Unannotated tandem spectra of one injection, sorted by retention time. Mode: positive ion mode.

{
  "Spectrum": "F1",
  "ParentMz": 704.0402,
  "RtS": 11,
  "peak_list": [[258.932, 47], [298.922, 45], [384.021, 45], [412.851, 47], [582.002, 50], [602.022, 144], [644.016, 999], [645.020, 204], [646.003, 89]]
}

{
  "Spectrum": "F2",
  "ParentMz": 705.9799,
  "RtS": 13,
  "peak_list": [[476.959, 61], [518.020, 60], [535.026, 59], [602.026, 213], [603.029, 81], [622.018, 152], [644.007, 999], [645.017, 264], [690.013, 170], [705.987, 209]]
}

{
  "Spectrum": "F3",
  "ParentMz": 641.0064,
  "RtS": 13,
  "peak_list": [[191.075, 999], [219.082, 319], [232.908, 679], [237.060, 219], [300.890, 335], [322.886, 624], [367.031, 253], [368.882, 264], [390.873, 251], [436.869, 216]]
}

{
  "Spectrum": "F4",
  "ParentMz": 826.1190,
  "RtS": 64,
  "peak_list": [[188.069, 347], [189.072, 47], [205.096, 106], [622.028, 999], [623.031, 132]]
}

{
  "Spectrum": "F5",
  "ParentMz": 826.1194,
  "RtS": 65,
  "peak_list": [[146.058, 32], [188.070, 338], [189.073, 32], [205.097, 93], [622.028, 999], [623.034, 119]]
}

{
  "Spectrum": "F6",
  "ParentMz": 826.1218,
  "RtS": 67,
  "peak_list": [[188.070, 317], [189.073, 35], [205.098, 82], [622.030, 999], [623.032, 102]]
}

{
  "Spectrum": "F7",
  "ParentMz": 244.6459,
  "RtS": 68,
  "peak_list": [[103.050, 110], [116.066, 78], [120.060, 127], [120.079, 999], [130.086, 218], [132.044, 89], [146.058, 113], [147.111, 91], [217.136, 145], [228.098, 73]]
}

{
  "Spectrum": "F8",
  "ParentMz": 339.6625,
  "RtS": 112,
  "peak_list": [[130.049, 121], [180.075, 110], [189.075, 149], [190.061, 278], [217.070, 152], [235.084, 999], [259.090, 99], [294.119, 138], [304.104, 459], [322.111, 143]]
}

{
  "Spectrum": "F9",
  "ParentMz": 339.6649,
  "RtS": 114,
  "peak_list": [[130.048, 177], [168.027, 191], [189.073, 183], [190.060, 238], [217.073, 194], [235.082, 999], [259.079, 169], [304.103, 595], [305.099, 248], [322.112, 212]]
}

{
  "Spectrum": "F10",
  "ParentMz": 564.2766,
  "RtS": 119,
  "peak_list": [[197.131, 114], [249.075, 94], [293.159, 116], [339.160, 110], [436.220, 409], [437.223, 181], [438.147, 73], [519.255, 155], [547.258, 76], [564.275, 999]]
}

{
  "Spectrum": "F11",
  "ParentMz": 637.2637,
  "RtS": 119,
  "peak_list": [[209.108, 55], [318.082, 61], [322.140, 53], [360.126, 64], [376.188, 63], [391.156, 91], [506.225, 197], [622.027, 113], [635.319, 52], [637.266, 999]]
}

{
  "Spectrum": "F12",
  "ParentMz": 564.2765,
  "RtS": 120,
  "peak_list": [[112.050, 64], [129.105, 63], [203.067, 59], [316.153, 67], [339.169, 84], [436.217, 210], [519.257, 269], [547.256, 157], [548.253, 75], [564.277, 999]]
}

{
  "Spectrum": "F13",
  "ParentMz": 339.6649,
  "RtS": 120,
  "peak_list": [[181.077, 93], [190.059, 142], [193.063, 145], [207.085, 204], [217.066, 265], [235.079, 999], [236.090, 101], [304.102, 220], [305.098, 95], [322.113, 259]]
}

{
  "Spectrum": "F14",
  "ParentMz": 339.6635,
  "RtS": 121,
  "peak_list": [[193.070, 98], [207.086, 279], [208.085, 124], [217.072, 138], [235.083, 999], [236.088, 89], [304.105, 184], [305.106, 93], [322.113, 298], [323.114, 90]]
}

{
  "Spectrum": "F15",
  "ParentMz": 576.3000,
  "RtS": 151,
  "peak_list": [[155.091, 127], [217.119, 743], [218.121, 116], [235.119, 402], [266.124, 315], [314.171, 999], [315.171, 210], [331.161, 183], [363.177, 442], [428.212, 214]]
}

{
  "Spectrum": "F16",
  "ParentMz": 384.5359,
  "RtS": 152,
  "peak_list": [[101.070, 145], [110.070, 999], [155.092, 509], [207.123, 208], [217.118, 189], [235.118, 293], [249.099, 298], [259.136, 280], [266.124, 711], [363.178, 268]]
}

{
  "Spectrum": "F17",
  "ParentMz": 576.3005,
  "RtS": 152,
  "peak_list": [[110.070, 181], [155.091, 173], [217.117, 894], [235.117, 333], [266.124, 369], [314.170, 999], [315.169, 151], [363.175, 376], [428.214, 214], [500.234, 138]]
}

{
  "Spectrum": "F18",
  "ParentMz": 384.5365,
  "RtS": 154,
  "peak_list": [[110.070, 999], [155.091, 488], [207.125, 187], [217.117, 217], [235.118, 301], [237.125, 231], [249.099, 254], [259.135, 330], [266.125, 788], [363.178, 248]]
}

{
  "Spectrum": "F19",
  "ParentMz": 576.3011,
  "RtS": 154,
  "peak_list": [[110.070, 145], [155.091, 159], [217.117, 830], [235.117, 293], [259.134, 139], [266.124, 370], [314.171, 999], [315.166, 193], [363.177, 439], [500.236, 158]]
}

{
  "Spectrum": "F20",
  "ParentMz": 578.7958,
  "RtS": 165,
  "peak_list": [[209.093, 103], [217.117, 999], [218.121, 86], [226.116, 90], [235.118, 146], [266.123, 147], [314.172, 323], [315.169, 91], [363.175, 117], [578.789, 110]]
}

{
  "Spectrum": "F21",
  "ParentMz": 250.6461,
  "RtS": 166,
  "peak_list": [[105.067, 200], [110.086, 102], [117.056, 160], [120.078, 339], [127.082, 84], [130.061, 191], [132.079, 999], [134.089, 82], [201.138, 411], [202.134, 88]]
}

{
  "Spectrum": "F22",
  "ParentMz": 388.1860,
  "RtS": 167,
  "peak_list": [[121.064, 54], [127.085, 87], [128.070, 313], [148.074, 999], [149.078, 65], [217.133, 423], [218.137, 49], [245.129, 153], [273.124, 56], [291.133, 91]]
}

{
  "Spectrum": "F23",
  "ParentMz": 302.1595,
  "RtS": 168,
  "peak_list": [[98.060, 158], [130.049, 471], [136.074, 999], [147.076, 219], [169.133, 529], [197.126, 449], [227.103, 348], [233.127, 543], [244.127, 273], [261.121, 133]]
}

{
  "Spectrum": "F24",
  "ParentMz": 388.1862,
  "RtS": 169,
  "peak_list": [[127.086, 118], [128.069, 350], [148.074, 999], [155.081, 109], [157.099, 44], [217.133, 467], [218.136, 58], [245.128, 136], [273.127, 83], [291.138, 134]]
}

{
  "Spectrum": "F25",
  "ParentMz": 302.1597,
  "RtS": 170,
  "peak_list": [[98.059, 254], [130.050, 888], [136.074, 999], [137.075, 313], [147.076, 539], [169.132, 600], [197.129, 555], [227.102, 280], [233.128, 786], [261.122, 328]]
}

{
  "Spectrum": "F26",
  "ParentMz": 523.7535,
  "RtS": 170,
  "peak_list": [[110.070, 208], [129.101, 210], [133.060, 213], [217.116, 999], [218.118, 105], [227.114, 152], [244.091, 178], [244.126, 182], [309.157, 93], [490.284, 97]]
}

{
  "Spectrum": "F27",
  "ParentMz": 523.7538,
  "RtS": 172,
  "peak_list": [[110.070, 342], [129.101, 201], [133.060, 138], [217.116, 999], [227.113, 421], [244.094, 143], [348.150, 243], [376.146, 287], [394.159, 796], [395.162, 146]]
}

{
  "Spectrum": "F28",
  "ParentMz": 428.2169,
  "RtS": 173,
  "peak_list": [[110.070, 793], [166.061, 381], [197.127, 365], [217.118, 548], [266.125, 378], [269.107, 999], [302.146, 472], [363.179, 423], [380.170, 682], [397.166, 751]]
}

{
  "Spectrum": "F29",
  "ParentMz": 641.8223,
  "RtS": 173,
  "peak_list": [[217.116, 628], [218.117, 126], [235.117, 262], [266.121, 132], [269.104, 322], [314.169, 999], [315.170, 216], [363.178, 144], [380.170, 178], [397.163, 219]]
}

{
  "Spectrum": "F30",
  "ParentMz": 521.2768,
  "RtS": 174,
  "peak_list": [[129.100, 588], [197.129, 145], [201.121, 410], [217.118, 700], [229.116, 212], [244.091, 137], [245.112, 999], [246.116, 148], [259.091, 213], [358.161, 142]]
}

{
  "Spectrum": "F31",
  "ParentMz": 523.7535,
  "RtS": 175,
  "peak_list": [[110.071, 255], [129.101, 204], [133.059, 165], [199.105, 128], [201.123, 182], [217.117, 999], [227.113, 138], [244.131, 132], [245.114, 202], [359.114, 138]]
}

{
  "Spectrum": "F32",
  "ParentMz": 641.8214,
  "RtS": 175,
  "peak_list": [[217.117, 521], [235.121, 229], [269.107, 419], [302.142, 125], [314.170, 999], [315.174, 167], [363.178, 238], [380.168, 257], [380.671, 112], [397.164, 198]]
}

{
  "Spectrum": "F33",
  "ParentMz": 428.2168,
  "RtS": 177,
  "peak_list": [[110.069, 781], [166.060, 443], [217.117, 370], [235.119, 427], [266.124, 512], [269.107, 999], [302.143, 607], [363.180, 426], [380.168, 451], [397.163, 741]]
}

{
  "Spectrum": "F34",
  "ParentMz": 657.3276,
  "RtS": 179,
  "peak_list": [[195.116, 180], [217.118, 668], [229.119, 118], [235.123, 147], [244.131, 157], [314.140, 167], [314.172, 999], [315.175, 242], [332.145, 343], [440.728, 118]]
}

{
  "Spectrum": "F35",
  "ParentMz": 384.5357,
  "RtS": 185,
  "peak_list": [[110.070, 999], [127.086, 244], [155.090, 661], [207.123, 220], [217.118, 279], [235.118, 285], [249.097, 279], [259.132, 286], [266.126, 443], [363.178, 347]]
}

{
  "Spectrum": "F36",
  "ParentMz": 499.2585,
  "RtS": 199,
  "peak_list": [[110.070, 164], [191.079, 250], [217.117, 963], [266.123, 190], [314.169, 537], [346.150, 594], [363.177, 488], [446.214, 345], [474.210, 999], [475.214, 242]]
}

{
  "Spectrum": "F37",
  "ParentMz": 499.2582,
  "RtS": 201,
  "peak_list": [[110.070, 180], [191.080, 260], [217.118, 856], [266.124, 210], [314.170, 530], [346.151, 525], [363.176, 580], [446.215, 349], [474.209, 999], [475.214, 257]]
}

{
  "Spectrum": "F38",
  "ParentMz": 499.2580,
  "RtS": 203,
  "peak_list": [[129.100, 213], [215.137, 278], [217.116, 866], [314.171, 674], [346.150, 452], [363.177, 478], [387.199, 224], [446.214, 260], [474.208, 999], [475.203, 255]]
}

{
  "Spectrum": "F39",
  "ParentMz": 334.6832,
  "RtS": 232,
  "peak_list": [[141.101, 185], [156.101, 359], [167.081, 496], [184.106, 265], [195.077, 158], [201.121, 999], [212.103, 288], [229.152, 245], [239.138, 144], [309.145, 152]]
}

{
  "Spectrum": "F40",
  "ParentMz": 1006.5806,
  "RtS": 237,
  "peak_list": [[183.149, 34], [211.143, 139], [229.155, 43], [324.226, 190], [326.207, 49], [439.289, 999], [440.293, 228], [441.298, 36]]
}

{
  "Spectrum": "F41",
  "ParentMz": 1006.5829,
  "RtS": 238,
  "peak_list": [[211.141, 128], [229.156, 50], [324.227, 173], [325.237, 35], [326.207, 57], [439.290, 999], [440.295, 276], [441.295, 40]]
}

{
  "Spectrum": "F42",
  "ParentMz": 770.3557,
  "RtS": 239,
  "peak_list": [[86.095, 68], [213.082, 61], [230.113, 999], [231.115, 93], [329.097, 260], [330.101, 62], [414.188, 58], [442.182, 377], [443.183, 84], [541.247, 74]]
}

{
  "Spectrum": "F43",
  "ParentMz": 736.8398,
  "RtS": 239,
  "peak_list": [[211.145, 234], [213.086, 183], [230.114, 999], [275.150, 208], [293.163, 177], [326.207, 239], [349.186, 180], [381.141, 232], [494.221, 207], [618.360, 256]]
}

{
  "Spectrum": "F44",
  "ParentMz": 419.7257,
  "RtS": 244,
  "peak_list": [[155.079, 870], [183.146, 482], [213.085, 337], [217.132, 566], [230.112, 999], [240.170, 271], [245.126, 526], [252.133, 414], [337.220, 607], [399.198, 285]]
}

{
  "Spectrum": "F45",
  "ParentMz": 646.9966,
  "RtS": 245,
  "peak_list": [[155.089, 284], [195.113, 293], [226.119, 422], [266.125, 435], [278.148, 485], [331.163, 395], [363.180, 521], [428.212, 999], [616.834, 393], [617.330, 281]]
}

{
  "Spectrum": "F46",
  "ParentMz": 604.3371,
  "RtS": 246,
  "peak_list": [[147.075, 396], [173.128, 270], [226.118, 615], [248.123, 587], [340.160, 906], [409.240, 218], [453.246, 455], [458.258, 233], [555.314, 999], [556.315, 277]]
}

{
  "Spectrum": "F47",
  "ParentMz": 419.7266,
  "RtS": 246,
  "peak_list": [[120.075, 201], [155.080, 999], [183.148, 605], [217.133, 322], [230.112, 599], [231.118, 210], [245.123, 407], [252.133, 235], [337.223, 551], [399.199, 273]]
}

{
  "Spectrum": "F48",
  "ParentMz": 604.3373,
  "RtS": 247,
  "peak_list": [[130.048, 244], [147.076, 384], [173.127, 202], [226.118, 643], [248.124, 556], [340.161, 878], [453.244, 443], [458.262, 223], [555.313, 999], [556.317, 284]]
}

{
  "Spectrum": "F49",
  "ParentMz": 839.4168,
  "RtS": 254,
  "peak_list": [[230.111, 308], [284.124, 444], [337.220, 538], [365.218, 708], [366.222, 254], [397.207, 388], [594.325, 999], [595.322, 389], [609.338, 285], [643.327, 477]]
}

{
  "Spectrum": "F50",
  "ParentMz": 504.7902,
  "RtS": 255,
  "peak_list": [[133.061, 151], [198.120, 159], [213.087, 324], [226.118, 566], [227.117, 134], [230.113, 999], [325.187, 211], [339.200, 211], [438.272, 171], [468.245, 399]]
}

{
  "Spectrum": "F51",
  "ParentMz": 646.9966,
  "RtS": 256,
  "peak_list": [[226.118, 659], [266.122, 343], [278.150, 481], [296.160, 328], [323.171, 303], [331.156, 419], [363.173, 314], [419.722, 414], [420.220, 306], [428.212, 999]]
}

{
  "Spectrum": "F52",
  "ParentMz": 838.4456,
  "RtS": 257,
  "peak_list": [[230.112, 276], [245.127, 110], [252.133, 131], [337.223, 362], [338.225, 92], [365.219, 411], [594.324, 601], [595.326, 200], [609.342, 135], [838.449, 999]]
}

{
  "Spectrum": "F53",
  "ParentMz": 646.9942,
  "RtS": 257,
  "peak_list": [[120.078, 327], [226.113, 306], [244.125, 310], [266.121, 607], [331.158, 469], [363.178, 306], [395.226, 299], [428.213, 999], [500.237, 299], [526.272, 287]]
}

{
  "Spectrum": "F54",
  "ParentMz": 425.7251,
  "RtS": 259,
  "peak_list": [[132.079, 633], [133.058, 179], [167.079, 201], [201.138, 999], [213.085, 312], [229.134, 554], [230.113, 624], [257.128, 835], [411.201, 324], [412.207, 183]]
}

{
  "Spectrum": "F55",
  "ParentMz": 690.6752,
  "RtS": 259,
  "peak_list": [[226.117, 231], [269.103, 290], [323.175, 288], [331.158, 573], [380.164, 210], [397.163, 218], [428.213, 999], [429.216, 356], [673.341, 309], [682.347, 242]]
}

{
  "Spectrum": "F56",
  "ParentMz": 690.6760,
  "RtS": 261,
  "peak_list": [[195.114, 404], [217.081, 265], [226.119, 320], [229.155, 311], [278.153, 270], [323.170, 445], [331.159, 609], [395.232, 310], [428.213, 999], [429.218, 329]]
}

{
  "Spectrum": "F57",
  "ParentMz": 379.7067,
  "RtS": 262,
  "peak_list": [[120.079, 213], [143.117, 265], [171.114, 199], [183.112, 231], [199.106, 400], [217.133, 999], [227.101, 206], [229.117, 266], [245.128, 463], [268.167, 182]]
}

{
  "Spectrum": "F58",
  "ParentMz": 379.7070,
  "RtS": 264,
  "peak_list": [[141.102, 138], [143.117, 210], [171.112, 138], [183.114, 138], [199.108, 359], [217.134, 999], [227.103, 341], [245.129, 325], [268.169, 142], [344.177, 132]]
}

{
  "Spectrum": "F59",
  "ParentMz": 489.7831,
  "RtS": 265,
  "peak_list": [[173.128, 795], [198.121, 205], [226.118, 509], [227.116, 170], [229.153, 999], [326.205, 693], [340.159, 868], [341.163, 190], [425.248, 149], [453.250, 245]]
}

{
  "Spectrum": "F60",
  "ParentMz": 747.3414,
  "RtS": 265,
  "peak_list": [[147.111, 75], [226.157, 94], [232.063, 47], [244.165, 854], [245.169, 98], [329.110, 44], [357.113, 280], [488.285, 60], [622.036, 50], [747.337, 999]]
}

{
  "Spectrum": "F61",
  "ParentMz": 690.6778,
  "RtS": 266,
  "peak_list": [[120.076, 280], [229.154, 410], [323.169, 365], [331.159, 389], [395.231, 266], [397.166, 278], [428.213, 999], [429.216, 252], [485.241, 337], [673.333, 261]]
}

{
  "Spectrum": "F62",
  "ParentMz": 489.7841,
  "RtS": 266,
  "peak_list": [[173.127, 313], [198.122, 164], [226.116, 738], [229.152, 999], [230.155, 165], [243.106, 123], [326.206, 445], [340.160, 676], [453.243, 179], [454.241, 127]]
}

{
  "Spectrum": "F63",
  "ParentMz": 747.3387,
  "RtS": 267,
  "peak_list": [[147.113, 127], [226.156, 147], [229.155, 50], [232.063, 63], [244.165, 999], [245.167, 211], [260.057, 52], [329.119, 56], [357.110, 300], [747.339, 934]]
}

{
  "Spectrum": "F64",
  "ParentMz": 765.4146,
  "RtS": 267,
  "peak_list": [[229.152, 130], [244.163, 117], [248.124, 83], [308.156, 85], [308.194, 167], [409.242, 208], [537.305, 86], [555.313, 999], [556.316, 299], [747.336, 142]]
}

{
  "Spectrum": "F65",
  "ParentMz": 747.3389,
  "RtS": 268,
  "peak_list": [[147.111, 94], [226.147, 69], [244.165, 999], [245.123, 137], [245.166, 140], [329.114, 70], [331.158, 68], [357.110, 270], [358.118, 67], [747.338, 868]]
}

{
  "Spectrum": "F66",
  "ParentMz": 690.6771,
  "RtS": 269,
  "peak_list": [[120.078, 221], [226.116, 281], [229.156, 194], [244.130, 212], [296.161, 206], [331.158, 304], [395.227, 193], [428.212, 999], [485.743, 198], [673.343, 217]]
}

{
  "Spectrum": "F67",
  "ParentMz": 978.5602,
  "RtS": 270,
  "peak_list": [[229.153, 163], [326.208, 999], [327.206, 191], [340.159, 201], [453.246, 226], [635.349, 250], [636.341, 187], [653.361, 543], [976.475, 178], [978.559, 242]]
}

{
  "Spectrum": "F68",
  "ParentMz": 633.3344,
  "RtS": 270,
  "peak_list": [[184.073, 180], [217.135, 117], [226.115, 112], [244.129, 999], [245.134, 133], [296.164, 129], [337.222, 430], [358.134, 197], [365.219, 203], [631.359, 122]]
}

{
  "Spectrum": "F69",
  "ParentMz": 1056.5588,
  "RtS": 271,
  "peak_list": [[284.124, 269], [397.209, 326], [496.280, 238], [610.318, 195], [625.320, 230], [709.380, 190], [838.429, 136], [843.446, 771], [844.451, 427], [1056.560, 999]]
}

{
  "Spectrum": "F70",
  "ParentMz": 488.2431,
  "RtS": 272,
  "peak_list": [[116.070, 210], [134.067, 179], [173.128, 255], [198.121, 154], [226.118, 463], [229.152, 999], [247.155, 312], [326.203, 538], [340.162, 565], [453.247, 232]]
}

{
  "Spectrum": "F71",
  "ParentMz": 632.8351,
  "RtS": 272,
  "peak_list": [[110.070, 138], [155.078, 145], [213.085, 133], [217.131, 172], [226.115, 140], [230.112, 216], [244.128, 999], [245.129, 311], [337.223, 479], [365.212, 133]]
}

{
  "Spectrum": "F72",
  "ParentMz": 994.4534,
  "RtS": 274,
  "peak_list": [[233.126, 300], [261.123, 856], [359.118, 201], [376.186, 999], [506.194, 264], [618.280, 230], [619.272, 743], [620.278, 189], [879.387, 288], [994.453, 577]]
}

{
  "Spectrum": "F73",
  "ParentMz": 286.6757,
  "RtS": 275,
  "peak_list": [[98.060, 302], [103.049, 65], [120.080, 999], [126.054, 136], [167.116, 100], [169.131, 463], [180.100, 291], [195.115, 76], [197.127, 400], [217.131, 327]]
}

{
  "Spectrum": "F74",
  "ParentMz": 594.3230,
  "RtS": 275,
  "peak_list": [[237.122, 18], [317.138, 21], [334.172, 100], [335.175, 22], [382.171, 25], [435.231, 26], [481.243, 519], [482.244, 127], [483.249, 19], [594.325, 999]]
}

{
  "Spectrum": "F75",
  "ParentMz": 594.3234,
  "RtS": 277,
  "peak_list": [[136.073, 16], [183.148, 20], [334.172, 67], [335.174, 21], [365.216, 20], [435.236, 33], [481.241, 451], [482.246, 124], [495.256, 15], [594.325, 999]]
}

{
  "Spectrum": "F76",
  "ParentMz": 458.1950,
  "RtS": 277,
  "peak_list": [[154.049, 52], [183.150, 124], [202.055, 161], [213.121, 41], [229.155, 999], [230.155, 150], [263.142, 68], [271.136, 56], [301.221, 48], [456.264, 47]]
}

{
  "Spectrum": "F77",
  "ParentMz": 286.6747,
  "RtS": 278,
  "peak_list": [[98.059, 176], [103.052, 188], [120.079, 999], [121.085, 142], [126.054, 237], [169.132, 533], [170.132, 110], [195.112, 202], [197.126, 266], [217.132, 488]]
}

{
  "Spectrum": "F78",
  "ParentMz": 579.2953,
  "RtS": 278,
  "peak_list": [[167.083, 190], [169.094, 129], [185.090, 91], [207.113, 99], [212.100, 146], [229.154, 999], [230.157, 93], [256.129, 95], [309.145, 159], [534.217, 179]]
}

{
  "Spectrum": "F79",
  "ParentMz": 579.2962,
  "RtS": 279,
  "peak_list": [[167.082, 199], [169.096, 110], [185.090, 116], [212.101, 174], [229.155, 999], [230.156, 179], [309.145, 134], [314.149, 99], [419.192, 103], [534.213, 123]]
}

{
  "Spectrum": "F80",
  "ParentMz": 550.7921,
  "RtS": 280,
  "peak_list": [[116.071, 166], [136.074, 316], [155.080, 268], [183.147, 205], [213.086, 269], [217.133, 326], [230.112, 999], [235.142, 188], [337.220, 468], [365.221, 236]]
}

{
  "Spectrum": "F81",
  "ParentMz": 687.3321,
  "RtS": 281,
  "peak_list": [[167.082, 123], [189.085, 70], [212.102, 211], [217.081, 295], [229.154, 999], [230.157, 116], [309.143, 109], [440.251, 108], [516.209, 85], [534.221, 222]]
}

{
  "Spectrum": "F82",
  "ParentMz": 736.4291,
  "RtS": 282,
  "peak_list": [[116.068, 84], [197.127, 46], [200.137, 79], [211.143, 44], [213.122, 999], [214.125, 142], [229.155, 100], [620.347, 45], [638.338, 56], [717.804, 43]]
}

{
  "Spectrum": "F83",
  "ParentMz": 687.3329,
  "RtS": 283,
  "peak_list": [[167.080, 138], [189.086, 77], [212.102, 229], [217.081, 277], [229.154, 999], [230.156, 109], [288.118, 88], [309.142, 89], [440.248, 156], [534.219, 220]]
}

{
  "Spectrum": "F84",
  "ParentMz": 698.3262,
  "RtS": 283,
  "peak_list": [[167.081, 85], [189.085, 149], [212.102, 178], [217.081, 369], [229.154, 999], [230.158, 139], [288.121, 121], [440.250, 166], [534.220, 132], [554.769, 79]]
}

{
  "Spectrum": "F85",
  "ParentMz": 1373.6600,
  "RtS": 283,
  "peak_list": [[212.102, 102], [229.155, 214], [440.250, 626], [441.251, 102], [821.338, 106], [906.421, 89], [916.410, 112], [934.414, 699], [935.421, 317], [1373.655, 999]]
}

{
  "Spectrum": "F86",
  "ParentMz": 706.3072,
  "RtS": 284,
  "peak_list": [[212.102, 282], [217.082, 379], [229.153, 481], [440.244, 165], [562.747, 207], [575.334, 145], [598.270, 215], [598.765, 172], [697.303, 123], [706.307, 999]]
}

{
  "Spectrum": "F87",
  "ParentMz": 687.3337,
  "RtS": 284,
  "peak_list": [[167.080, 74], [189.087, 82], [212.102, 238], [217.082, 245], [229.154, 999], [230.156, 101], [288.120, 71], [309.145, 84], [440.249, 158], [534.218, 245]]
}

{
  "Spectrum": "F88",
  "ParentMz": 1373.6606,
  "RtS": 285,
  "peak_list": [[212.102, 164], [229.153, 387], [440.252, 657], [441.252, 237], [534.220, 226], [821.333, 197], [934.420, 674], [935.419, 485], [1145.523, 182], [1373.664, 999]]
}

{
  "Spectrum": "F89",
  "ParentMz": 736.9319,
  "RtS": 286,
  "peak_list": [[212.104, 76], [213.123, 999], [214.128, 122], [217.138, 88], [229.151, 120], [230.113, 111], [620.342, 63], [622.038, 98], [636.376, 58], [638.351, 98]]
}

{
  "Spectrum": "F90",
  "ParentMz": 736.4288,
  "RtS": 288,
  "peak_list": [[116.067, 61], [200.140, 150], [212.102, 91], [213.122, 999], [214.126, 85], [217.132, 98], [229.155, 124], [308.197, 63], [326.203, 60], [638.355, 73]]
}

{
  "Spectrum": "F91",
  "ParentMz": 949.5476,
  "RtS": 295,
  "peak_list": [[116.071, 53], [213.122, 999], [214.122, 122], [244.131, 53], [296.198, 64], [453.246, 65], [496.277, 57], [540.265, 63], [638.351, 91], [653.370, 208]]
}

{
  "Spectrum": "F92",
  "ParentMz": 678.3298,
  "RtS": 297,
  "peak_list": [[167.084, 249], [199.070, 225], [212.102, 233], [229.154, 999], [263.143, 115], [270.105, 117], [309.140, 142], [516.204, 122], [534.222, 341], [619.313, 132]]
}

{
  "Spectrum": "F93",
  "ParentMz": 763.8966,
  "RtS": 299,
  "peak_list": [[147.076, 117], [183.146, 156], [217.134, 127], [230.114, 71], [244.129, 999], [245.128, 138], [337.220, 129], [360.189, 150], [365.215, 121], [656.329, 133]]
}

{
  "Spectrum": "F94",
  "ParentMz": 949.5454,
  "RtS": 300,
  "peak_list": [[213.122, 999], [214.122, 146], [215.142, 151], [357.183, 85], [636.341, 96], [653.340, 152], [653.367, 187], [654.353, 101], [749.279, 86], [793.473, 86]]
}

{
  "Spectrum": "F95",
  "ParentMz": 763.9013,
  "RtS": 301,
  "peak_list": [[147.074, 92], [244.128, 999], [245.132, 117], [337.223, 130], [360.189, 194], [365.218, 77], [385.207, 62], [413.209, 64], [656.321, 76], [759.406, 64]]
}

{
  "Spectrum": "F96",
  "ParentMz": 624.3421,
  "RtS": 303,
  "peak_list": [[477.990, 53], [540.006, 115], [558.017, 36], [622.029, 999]]
}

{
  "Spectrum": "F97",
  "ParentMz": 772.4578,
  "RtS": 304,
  "peak_list": [[201.108, 96], [217.131, 142], [230.111, 171], [244.125, 430], [245.128, 322], [376.222, 127], [473.277, 999], [474.280, 105], [480.252, 102], [644.022, 131]]
}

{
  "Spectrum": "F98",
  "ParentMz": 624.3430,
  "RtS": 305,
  "peak_list": [[477.991, 48], [540.006, 122], [558.019, 40], [622.029, 999]]
}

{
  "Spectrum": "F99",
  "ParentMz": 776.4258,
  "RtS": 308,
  "peak_list": [[197.128, 132], [211.145, 150], [212.104, 133], [230.115, 310], [245.113, 999], [296.196, 205], [527.278, 132], [583.328, 185], [707.404, 135], [726.412, 162]]
}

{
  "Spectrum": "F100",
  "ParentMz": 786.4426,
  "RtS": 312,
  "peak_list": [[127.087, 55], [146.078, 56], [187.104, 67], [217.130, 86], [245.118, 52], [279.173, 73], [376.221, 78], [473.274, 999], [474.280, 256], [644.011, 128]]
}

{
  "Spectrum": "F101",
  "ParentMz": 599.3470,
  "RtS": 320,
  "peak_list": [[169.133, 309], [197.128, 398], [217.132, 328], [230.112, 375], [279.171, 259], [296.198, 382], [331.164, 251], [376.223, 300], [473.273, 999], [474.280, 272]]
}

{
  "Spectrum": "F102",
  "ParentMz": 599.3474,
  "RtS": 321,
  "peak_list": [[169.133, 409], [197.128, 588], [217.134, 260], [230.114, 671], [245.125, 301], [296.198, 451], [331.160, 254], [376.223, 422], [473.276, 999], [474.279, 457]]
}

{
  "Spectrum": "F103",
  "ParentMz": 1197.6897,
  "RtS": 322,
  "peak_list": [[279.164, 86], [473.278, 999], [474.279, 375], [527.279, 121], [572.344, 76], [626.346, 91], [707.408, 132], [725.422, 201], [726.424, 134], [1197.690, 382]]
}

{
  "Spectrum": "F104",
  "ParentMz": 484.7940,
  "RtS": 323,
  "peak_list": [[171.111, 264], [197.127, 428], [199.108, 484], [279.171, 241], [296.195, 360], [298.175, 787], [299.177, 239], [397.243, 999], [398.245, 219], [478.299, 287]]
}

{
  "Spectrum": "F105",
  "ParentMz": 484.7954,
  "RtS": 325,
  "peak_list": [[169.132, 255], [171.109, 238], [197.129, 317], [279.170, 318], [280.163, 274], [296.197, 338], [298.173, 999], [369.244, 324], [397.244, 800], [398.245, 263]]
}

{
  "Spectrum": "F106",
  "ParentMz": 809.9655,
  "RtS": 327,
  "peak_list": [[70.063, 79], [195.112, 130], [263.136, 289], [264.139, 121], [294.175, 82], [344.170, 88], [360.189, 999], [361.193, 270], [362.191, 132], [720.789, 86]]
}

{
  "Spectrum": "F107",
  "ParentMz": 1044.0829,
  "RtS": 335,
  "peak_list": [[245.112, 999], [246.115, 110], [472.293, 104], [583.321, 450], [584.318, 151], [636.359, 70], [827.425, 367], [828.431, 168], [829.440, 105], [865.491, 71]]
}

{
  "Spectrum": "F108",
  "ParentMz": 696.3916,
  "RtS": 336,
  "peak_list": [[120.080, 122], [200.137, 319], [245.113, 999], [246.118, 107], [342.180, 237], [455.265, 160], [456.268, 133], [583.324, 333], [620.341, 106], [638.354, 111]]
}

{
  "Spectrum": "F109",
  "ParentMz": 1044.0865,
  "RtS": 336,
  "peak_list": [[245.112, 999], [246.113, 185], [342.186, 77], [355.165, 113], [472.291, 101], [583.321, 421], [584.325, 145], [827.429, 479], [828.430, 269], [829.436, 76]]
}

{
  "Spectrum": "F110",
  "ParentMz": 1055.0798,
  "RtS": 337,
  "peak_list": [[245.113, 999], [583.329, 311], [584.329, 198], [827.433, 373], [828.443, 172], [941.060, 228], [941.516, 467], [942.017, 275], [1032.605, 173], [1055.073, 205]]
}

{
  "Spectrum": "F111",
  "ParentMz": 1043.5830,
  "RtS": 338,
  "peak_list": [[245.113, 999], [246.117, 100], [355.162, 82], [455.271, 78], [472.292, 74], [583.326, 222], [584.328, 87], [827.431, 416], [828.431, 128], [1032.629, 79]]
}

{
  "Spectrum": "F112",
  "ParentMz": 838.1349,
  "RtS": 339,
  "peak_list": [[226.117, 150], [245.113, 999], [453.243, 200], [455.264, 183], [583.326, 472], [584.331, 137], [638.357, 128], [653.362, 192], [821.418, 120], [827.435, 259]]
}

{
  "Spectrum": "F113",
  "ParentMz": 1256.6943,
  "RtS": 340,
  "peak_list": [[245.115, 917], [342.184, 176], [356.161, 168], [472.295, 176], [583.325, 599], [584.316, 230], [653.362, 410], [654.370, 251], [827.434, 999], [828.436, 599]]
}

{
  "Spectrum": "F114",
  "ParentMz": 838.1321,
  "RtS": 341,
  "peak_list": [[245.112, 999], [340.160, 145], [342.178, 161], [453.249, 152], [455.268, 140], [583.324, 378], [584.325, 142], [638.353, 162], [653.362, 142], [827.427, 148]]
}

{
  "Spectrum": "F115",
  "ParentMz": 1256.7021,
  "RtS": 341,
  "peak_list": [[245.114, 490], [355.161, 165], [373.178, 202], [583.329, 645], [584.326, 163], [653.358, 363], [654.359, 175], [827.431, 999], [828.431, 501], [1032.614, 166]]
}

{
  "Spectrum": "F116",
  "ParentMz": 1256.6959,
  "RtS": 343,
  "peak_list": [[245.113, 999], [246.110, 154], [356.141, 139], [583.320, 336], [584.332, 243], [653.360, 361], [827.432, 946], [828.429, 559], [829.423, 120], [1032.599, 127]]
}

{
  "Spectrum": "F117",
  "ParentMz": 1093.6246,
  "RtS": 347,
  "peak_list": [[199.106, 150], [227.101, 311], [344.178, 999], [345.184, 305], [583.324, 372], [926.502, 603], [927.499, 275], [928.506, 166], [1025.565, 109], [1032.604, 135]]
}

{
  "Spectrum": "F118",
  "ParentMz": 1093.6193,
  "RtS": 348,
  "peak_list": [[227.101, 223], [308.196, 78], [344.182, 999], [345.181, 116], [583.322, 286], [638.339, 73], [926.498, 258], [927.497, 128], [928.513, 102], [1032.609, 65]]
}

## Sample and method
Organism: Staphylococcus aureus
Acquired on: impact
Sample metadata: medium: RPMI + 10% LB; method: positive polarity, MS2; strain: LAC; time: 3.5 h
Project: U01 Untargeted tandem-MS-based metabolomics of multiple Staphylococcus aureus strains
